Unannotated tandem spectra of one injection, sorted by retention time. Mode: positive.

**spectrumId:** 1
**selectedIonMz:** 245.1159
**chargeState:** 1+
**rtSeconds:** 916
	(59.048 334)
	(73.009 425)
	(83.045 249)
	(84.960 664)
	(115.033 415)
	(123.114 349)
	(130.085 940)
	(153.125 521)
	(183.016 1000)
	(200.902 40)
	(213.026 230)
	(226.909 447)
	(226.994 155)
	(245.117 861)
$$$$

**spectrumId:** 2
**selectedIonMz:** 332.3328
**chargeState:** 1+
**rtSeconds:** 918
	(58.065 42)
	(91.054 171)
	(91.089 6)
	(240.270 208)
	(332.335 1000)
$$$$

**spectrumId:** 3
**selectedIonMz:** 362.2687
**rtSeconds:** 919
	(193.085 75)
	(225.150 51)
	(226.952 19)
	(228.825 39)
	(312.902 30)
	(329.920 61)
	(330.935 64)
	(344.193 66)
	(344.917 160)
	(345.153 44)
	(345.229 18)
	(362.267 1000)
$$$$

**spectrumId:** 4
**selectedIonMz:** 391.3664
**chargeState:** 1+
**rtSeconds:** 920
	(73.024 156)
	(89.061 298)
	(95.084 234)
	(133.083 550)
	(149.027 838)
	(151.096 144)
	(195.126 433)
	(276.918 362)
	(279.218 462)
	(280.082 256)
	(280.226 155)
	(288.933 225)
	(305.235 554)
	(308.840 229)
	(309.076 184)
	(327.219 207)
	(336.977 214)
	(391.372 1000)
$$$$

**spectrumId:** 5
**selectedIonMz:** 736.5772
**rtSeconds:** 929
	(184.073 73)
	(185.083 7)
	(239.137 6)
	(619.844 24)
	(684.983 49)
	(705.514 9)
	(727.953 10)
	(734.520 12)
	(736.577 1000)
$$$$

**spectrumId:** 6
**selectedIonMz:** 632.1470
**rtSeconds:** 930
	(133.087 10)
	(283.166 25)
	(347.153 31)
	(462.295 24)
	(538.346 9)
	(581.697 24)
	(593.162 13)
	(612.209 10)
	(632.146 1000)
$$$$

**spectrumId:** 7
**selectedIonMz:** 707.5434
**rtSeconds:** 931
	(65.030 16)
	(113.059 7)
	(184.074 33)
	(365.137 266)
	(365.218 12)
	(366.138 54)
	(551.500 12)
	(583.279 6)
	(685.969 15)
	(698.932 18)
	(705.902 6)
	(707.543 1000)
$$$$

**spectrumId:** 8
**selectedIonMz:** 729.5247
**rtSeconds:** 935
	(133.087 25)
	(146.982 37)
	(248.147 10)
	(369.669 23)
	(508.324 13)
	(523.305 23)
	(603.394 44)
	(649.944 12)
	(670.442 7)
	(683.172 8)
	(714.269 39)
	(723.784 47)
	(723.918 6)
	(726.192 32)
	(727.288 11)
	(729.524 1000)
$$$$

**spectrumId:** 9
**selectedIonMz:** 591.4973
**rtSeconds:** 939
	(147.101 18)
	(197.125 12)
	(279.152 16)
	(335.125 36)
	(365.131 13)
	(376.804 12)
	(378.225 16)
	(378.250 24)
	(500.113 23)
	(512.026 18)
	(533.654 25)
	(544.318 41)
	(559.368 13)
	(567.688 20)
	(575.848 21)
	(588.120 53)
	(589.625 24)
	(591.497 1000)
$$$$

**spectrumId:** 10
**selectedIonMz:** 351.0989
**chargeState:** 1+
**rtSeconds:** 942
	(67.057 670)
	(71.048 504)
	(83.085 801)
	(107.091 166)
	(121.054 676)
	(122.101 478)
	(125.092 304)
	(182.940 812)
	(198.957 909)
	(223.131 1000)
	(233.076 174)
	(246.924 193)
	(271.133 262)
	(305.246 409)
	(315.266 381)
	(325.006 708)
	(326.271 510)
	(334.284 412)
$$$$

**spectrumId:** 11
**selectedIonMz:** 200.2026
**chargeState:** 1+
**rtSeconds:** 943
	(57.069 262)
	(60.043 547)
	(60.067 19)
	(64.977 46)
	(136.934 148)
	(172.853 32)
	(200.203 1000)
$$$$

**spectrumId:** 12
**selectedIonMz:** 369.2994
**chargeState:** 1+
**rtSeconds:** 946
	(57.070 39)
	(71.085 60)
	(119.087 36)
	(130.161 78)
	(139.035 19)
	(168.960 26)
	(178.165 21)
	(189.171 25)
	(197.155 30)
	(214.255 114)
	(291.179 19)
	(295.918 25)
	(307.011 25)
	(309.105 19)
	(337.125 41)
	(350.956 18)
	(351.254 40)
	(369.299 1000)
$$$$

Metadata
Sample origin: Mus musculus
Instrument: 6545 Q-TOF LC/MS
Preparation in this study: BALF extracted with chloroform-methanol-water (1:3:1); LC-MS/MS on Agilent 6545 Q-TOF, Poroshell 120 SB-C18 column (2.1 x 100 mm, 2.7 um), positive electrospray.
This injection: material: bronchoalveolar lavage fluid; health: healthy; latitude and longitude as deposited: 40.00 N, 83.02 W; treatment: untreated control; extract: chloroform-methanol-water (1:3:1)
Title: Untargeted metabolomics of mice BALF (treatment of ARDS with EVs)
